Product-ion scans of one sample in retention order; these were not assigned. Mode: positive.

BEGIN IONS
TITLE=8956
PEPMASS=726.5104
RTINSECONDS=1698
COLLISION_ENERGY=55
186.0102 100
469.3978 99
555.3161 98
263.9373 97
70.0633 90
END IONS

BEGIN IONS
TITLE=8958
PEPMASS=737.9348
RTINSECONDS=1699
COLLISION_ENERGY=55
57.9383 100
714.8447 98
68.0930 97
87.9602 85
END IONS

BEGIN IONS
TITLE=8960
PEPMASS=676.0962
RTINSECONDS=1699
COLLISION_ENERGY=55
299.6874 100
569.4986 95
297.3394 82
331.7305 74
52.9324 62
END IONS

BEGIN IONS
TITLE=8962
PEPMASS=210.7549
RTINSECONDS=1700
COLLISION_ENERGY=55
131.8687 100
149.0070 94
66.0047 92
112.0333 91
END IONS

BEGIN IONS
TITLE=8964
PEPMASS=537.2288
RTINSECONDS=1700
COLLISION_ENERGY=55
372.0573 100
350.9740 100
489.5054 100
461.1077 94
203.2337 92
154.8334 86
101.1156 85
68.9875 81
59.8915 73
END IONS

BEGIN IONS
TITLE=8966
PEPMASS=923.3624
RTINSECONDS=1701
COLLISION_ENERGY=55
101.6748 100
185.2180 97
727.8710 94
228.6605 92
116.2838 91
261.6183 86
85.8405 81
280.9418 81
END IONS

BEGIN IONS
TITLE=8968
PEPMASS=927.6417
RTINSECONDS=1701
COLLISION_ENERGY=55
815.7834 100
566.4747 89
76.1511 86
134.9992 84
76.1464 75
71.2044 70
68.1774 63
END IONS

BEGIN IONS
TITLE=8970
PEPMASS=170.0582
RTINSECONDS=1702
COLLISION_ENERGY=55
90.3152 100
133.1482 95
68.1987 88
101.1404 85
127.1748 77
84.1197 76
54.4022 73
55.8743 68
50.7266 63
END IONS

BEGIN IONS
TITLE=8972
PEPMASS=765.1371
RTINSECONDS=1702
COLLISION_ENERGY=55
351.6133 100
338.2104 98
388.1260 96
78.7592 91
618.3019 91
121.6741 87
88.6561 86
61.7180 84
69.2667 83
66.4823 78
56.1112 72
END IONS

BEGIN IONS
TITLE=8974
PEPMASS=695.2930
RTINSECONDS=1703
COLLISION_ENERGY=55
657.7118 100
445.1551 100
512.1265 95
281.3261 88
59.0326 79
163.8026 72
68.0773 72
END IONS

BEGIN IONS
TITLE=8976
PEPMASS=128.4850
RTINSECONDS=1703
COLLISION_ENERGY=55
82.1970 100
109.7762 99
82.8838 99
106.0614 99
51.0301 96
53.5825 88
52.1407 86
56.2014 81
50.3905 78
52.2993 78
END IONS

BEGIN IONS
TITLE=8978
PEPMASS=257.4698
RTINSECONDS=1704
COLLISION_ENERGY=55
67.4377 100
51.5943 93
59.4970 91
53.4916 83
END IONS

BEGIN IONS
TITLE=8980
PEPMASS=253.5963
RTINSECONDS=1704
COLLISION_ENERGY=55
191.1351 100
85.0805 88
51.9597 86
53.9987 76
END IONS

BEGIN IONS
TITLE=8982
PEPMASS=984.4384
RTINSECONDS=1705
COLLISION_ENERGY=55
227.1024 100
230.5604 89
178.5819 81
967.2691 80
232.4751 78
111.1868 73
100.5320 70
80.7101 69
98.2659 68
END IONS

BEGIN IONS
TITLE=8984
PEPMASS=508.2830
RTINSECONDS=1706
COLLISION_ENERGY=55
72.1170 100
69.7726 78
50.4451 75
52.3862 69
END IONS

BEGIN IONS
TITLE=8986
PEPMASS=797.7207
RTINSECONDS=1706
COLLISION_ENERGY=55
491.8208 100
326.7164 96
96.8409 91
96.8045 79
213.6172 78
264.0682 77
103.5737 70
72.1348 65
END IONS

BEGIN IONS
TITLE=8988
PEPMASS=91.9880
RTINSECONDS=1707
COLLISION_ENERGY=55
75.5686 100
79.5799 76
88.1905 71
65.5579 67
82.9869 62
53.2996 59
62.7447 58
52.9547 56
END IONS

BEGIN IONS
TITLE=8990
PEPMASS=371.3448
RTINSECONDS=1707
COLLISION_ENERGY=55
86.0194 100
139.8438 85
109.0128 82
87.0539 78
END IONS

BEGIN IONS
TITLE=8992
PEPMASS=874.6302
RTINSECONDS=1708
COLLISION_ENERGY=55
198.0980 100
642.7552 97
159.8278 94
424.7687 86
178.7896 85
95.0901 82
91.9886 78
438.4283 77
73.0300 73
END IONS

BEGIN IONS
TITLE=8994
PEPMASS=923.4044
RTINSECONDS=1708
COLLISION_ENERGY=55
189.5761 100
111.2756 89
602.5844 88
143.3537 85
162.2842 79
314.9856 78
112.0984 77
END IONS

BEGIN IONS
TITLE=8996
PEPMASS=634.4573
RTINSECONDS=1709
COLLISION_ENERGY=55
557.9978 100
330.2379 95
81.9331 79
74.0788 77
END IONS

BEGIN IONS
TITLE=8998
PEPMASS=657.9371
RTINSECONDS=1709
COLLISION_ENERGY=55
409.2203 100
267.1800 87
214.1373 82
220.2204 81
150.0131 79
200.0960 78
60.9739 66
END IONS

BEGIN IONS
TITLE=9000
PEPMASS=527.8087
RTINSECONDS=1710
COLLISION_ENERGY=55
207.5780 100
85.7056 100
113.2581 98
155.7325 96
106.8039 96
148.9206 91
97.9747 83
76.7934 82
END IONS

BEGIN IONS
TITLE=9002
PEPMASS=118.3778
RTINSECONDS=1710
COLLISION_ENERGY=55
84.5849 100
111.5514 91
83.4065 90
83.8394 89
89.6661 88
116.7017 88
END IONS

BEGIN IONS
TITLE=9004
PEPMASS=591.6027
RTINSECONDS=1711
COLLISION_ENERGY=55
205.8124 100
218.9952 92
297.1743 91
58.0809 89
END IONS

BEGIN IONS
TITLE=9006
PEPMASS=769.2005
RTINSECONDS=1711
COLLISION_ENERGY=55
118.9642 100
135.9783 97
57.0842 82
59.8950 73
END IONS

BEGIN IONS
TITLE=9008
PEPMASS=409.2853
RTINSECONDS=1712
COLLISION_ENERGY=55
145.5967 100
168.2301 98
183.6851 97
142.6361 95
312.3246 92
74.6167 87
68.3142 87
55.3634 86
81.6283 84
67.0802 84
96.8188 82
124.6992 80
END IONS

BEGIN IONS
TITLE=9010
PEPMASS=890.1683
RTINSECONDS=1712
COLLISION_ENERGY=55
324.8901 100
255.8564 91
624.4841 89
300.2933 84
144.0157 84
123.9044 77
END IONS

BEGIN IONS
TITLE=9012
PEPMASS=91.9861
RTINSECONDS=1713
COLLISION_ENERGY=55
82.6706 100
85.7853 90
69.3029 81
79.7505 79
63.1665 69
END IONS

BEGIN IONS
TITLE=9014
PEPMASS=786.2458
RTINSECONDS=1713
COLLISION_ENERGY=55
120.5466 100
108.3190 99
61.9135 88
184.3371 86
83.3126 84
193.8865 81
58.9932 77
END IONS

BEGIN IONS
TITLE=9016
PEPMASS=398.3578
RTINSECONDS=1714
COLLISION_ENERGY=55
323.6121 100
147.5243 81
172.9655 81
59.6823 72
75.0664 67
55.6825 65
57.5628 62
80.6922 61
END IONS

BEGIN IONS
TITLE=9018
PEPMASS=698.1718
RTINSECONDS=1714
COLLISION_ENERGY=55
294.9128 100
421.3540 88
451.4133 87
51.0528 68
END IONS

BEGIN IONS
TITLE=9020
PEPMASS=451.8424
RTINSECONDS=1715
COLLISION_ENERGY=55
102.1110 100
84.2112 97
91.3386 92
187.4382 90
58.8992 90
68.2725 83
90.1887 83
63.0722 83
66.6018 78
55.6609 68
END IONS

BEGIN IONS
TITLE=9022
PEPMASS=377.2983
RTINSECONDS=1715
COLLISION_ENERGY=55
149.9705 100
110.1314 95
173.9140 93
209.1863 92
END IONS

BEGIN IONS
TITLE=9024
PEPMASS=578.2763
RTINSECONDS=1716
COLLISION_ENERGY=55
385.3141 100
288.9053 82
93.0012 78
123.9590 76
86.0224 75
END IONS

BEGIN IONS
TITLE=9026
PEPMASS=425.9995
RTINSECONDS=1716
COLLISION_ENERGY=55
233.8714 100
196.6412 92
387.1275 90
195.4395 89
134.2166 82
80.1382 77
61.3669 74
54.4551 72
55.5290 69
END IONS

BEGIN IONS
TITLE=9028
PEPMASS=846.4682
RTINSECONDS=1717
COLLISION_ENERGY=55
788.9759 100
148.2300 98
346.5216 93
230.9135 88
83.8116 86
68.5108 83
61.1598 71
END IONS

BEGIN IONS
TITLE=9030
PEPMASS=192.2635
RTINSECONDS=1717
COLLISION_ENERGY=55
148.7319 100
67.7044 100
139.6535 98
128.5821 85
109.9496 85
107.6028 82
55.6251 79
54.2509 75
END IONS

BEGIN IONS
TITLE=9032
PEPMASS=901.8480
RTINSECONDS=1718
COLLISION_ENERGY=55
834.1683 100
591.9402 89
322.2952 87
544.7212 82
202.9970 80
75.9737 77
END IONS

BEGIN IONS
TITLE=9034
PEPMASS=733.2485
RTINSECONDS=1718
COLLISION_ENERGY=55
606.3906 100
172.9113 87
141.2832 82
80.8968 79
61.2476 77
80.6228 77
84.4258 77
END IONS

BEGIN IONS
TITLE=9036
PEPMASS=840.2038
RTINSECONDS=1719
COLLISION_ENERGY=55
729.8509 100
152.9731 93
162.2064 91
101.8812 88
END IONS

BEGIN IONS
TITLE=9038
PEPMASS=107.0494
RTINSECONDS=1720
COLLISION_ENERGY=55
70.9694 100
70.8128 84
62.9355 82
61.9680 81
57.1143 69
END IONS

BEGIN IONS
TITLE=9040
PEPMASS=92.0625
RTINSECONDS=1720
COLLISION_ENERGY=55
63.7688 100
62.0162 85
END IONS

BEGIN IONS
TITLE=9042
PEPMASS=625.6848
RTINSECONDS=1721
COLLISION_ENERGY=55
214.1505 100
385.7429 92
337.0948 90
64.9589 77
END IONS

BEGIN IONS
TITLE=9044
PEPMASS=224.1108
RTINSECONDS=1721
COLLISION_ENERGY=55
119.1175 100
79.6801 87
111.3370 81
102.1615 80
78.8600 75
76.7767 69
53.3790 68
50.0892 64
END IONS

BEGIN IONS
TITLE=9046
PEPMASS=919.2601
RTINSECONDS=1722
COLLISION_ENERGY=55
456.7751 100
649.6810 100
125.0292 100
126.9206 94
END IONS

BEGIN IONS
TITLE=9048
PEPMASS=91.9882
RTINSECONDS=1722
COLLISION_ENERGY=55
74.1275 100
55.8438 92
76.9390 90
76.5984 89
55.3175 84
64.8052 82
60.0705 81
END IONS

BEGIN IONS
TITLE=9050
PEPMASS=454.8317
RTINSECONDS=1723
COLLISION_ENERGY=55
442.1844 100
99.6694 99
303.4698 91
164.5850 90
356.6444 87
53.2419 78
53.9924 77
80.6153 76
116.0786 73
62.4118 68
54.4056 66
END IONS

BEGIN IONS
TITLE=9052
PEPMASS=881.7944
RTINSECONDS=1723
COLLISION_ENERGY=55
311.3533 100
318.8575 93
508.8837 80
66.0334 79
70.9802 68
END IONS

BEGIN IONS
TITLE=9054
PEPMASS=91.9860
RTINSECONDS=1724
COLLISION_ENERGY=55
58.2445 100
60.8788 90
53.4074 87
61.0074 86
66.3693 86
54.2306 83
END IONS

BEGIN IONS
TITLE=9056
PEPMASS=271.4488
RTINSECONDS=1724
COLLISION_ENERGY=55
247.2875 100
220.0131 96
158.9010 84
206.1909 83
181.0163 80
END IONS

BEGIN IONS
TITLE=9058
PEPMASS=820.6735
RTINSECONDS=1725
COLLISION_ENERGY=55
254.1536 100
127.1153 95
62.0448 84
134.8682 83
183.9460 83
84.9512 81
65.9108 74
END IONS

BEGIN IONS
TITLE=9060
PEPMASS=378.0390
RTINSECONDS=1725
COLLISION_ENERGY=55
154.4887 100
52.3769 94
70.7431 90
57.0153 88
97.1464 86
74.8266 85
END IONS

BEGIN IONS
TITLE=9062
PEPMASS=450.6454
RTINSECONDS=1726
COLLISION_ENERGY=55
419.9541 100
119.0070 100
269.1244 94
290.1382 94
END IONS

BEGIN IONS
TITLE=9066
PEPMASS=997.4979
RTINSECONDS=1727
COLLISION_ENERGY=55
669.2094 100
147.9661 92
281.9847 92
293.9861 86
108.1295 85
189.0699 82
86.9724 74
83.0407 70
END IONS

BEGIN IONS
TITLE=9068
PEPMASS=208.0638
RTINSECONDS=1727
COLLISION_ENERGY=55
60.2889 100
128.8386 95
64.1858 95
53.3442 86
60.5655 82
END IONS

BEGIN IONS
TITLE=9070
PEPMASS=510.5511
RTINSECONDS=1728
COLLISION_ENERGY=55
162.0519 100
329.9716 93
89.3910 93
167.3889 92
380.5078 90
106.7517 85
150.0792 82
56.2198 79
56.6249 73
END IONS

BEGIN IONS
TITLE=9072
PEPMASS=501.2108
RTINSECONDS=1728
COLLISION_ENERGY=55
407.6941 100
101.5212 81
END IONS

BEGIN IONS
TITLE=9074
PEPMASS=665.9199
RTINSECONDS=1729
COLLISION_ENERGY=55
257.0499 100
362.2956 96
231.9616 88
85.9203 86
END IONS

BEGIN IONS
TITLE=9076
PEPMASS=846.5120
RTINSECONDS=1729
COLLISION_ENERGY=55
123.1444 100
80.9653 92
291.7706 91
304.8353 83
END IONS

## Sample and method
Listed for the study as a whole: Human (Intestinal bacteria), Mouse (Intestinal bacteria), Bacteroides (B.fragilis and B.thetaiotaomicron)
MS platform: Thermo Q-Exactive HF
Study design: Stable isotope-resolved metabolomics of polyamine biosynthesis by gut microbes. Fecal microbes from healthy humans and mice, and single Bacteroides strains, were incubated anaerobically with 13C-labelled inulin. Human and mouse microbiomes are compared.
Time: 24 h
Material: culture medium supernatant
Method: Fmoc-derivatization-LC-HRMS
Treatment: 13C-labelled inulin tracer
Dataset: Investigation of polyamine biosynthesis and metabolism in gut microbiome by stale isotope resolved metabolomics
